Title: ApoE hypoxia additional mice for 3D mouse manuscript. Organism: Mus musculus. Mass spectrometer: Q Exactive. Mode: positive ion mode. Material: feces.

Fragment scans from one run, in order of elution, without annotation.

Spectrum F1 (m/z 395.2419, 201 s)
>70%:
395.2411
10-30%:
72.0812 81.0702 86.0967
<10%:
60.0813 67.0547 70.0655 84.0810 91.0543 93.0700 95.0857 105.0701 107.0858 109.0653 109.1015 119.0860 121.1017 131.0862 190.0872 267.1164 377.2307 379.2464

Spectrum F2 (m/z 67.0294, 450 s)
>70%:
67.0295
<10%:
54.6766

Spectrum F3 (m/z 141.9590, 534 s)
>70%:
79.0181
30-70%:
88.0233
10-30%:
70.0130
<10%:
56.9653 72.9375 84.9599 113.9640 120.0240
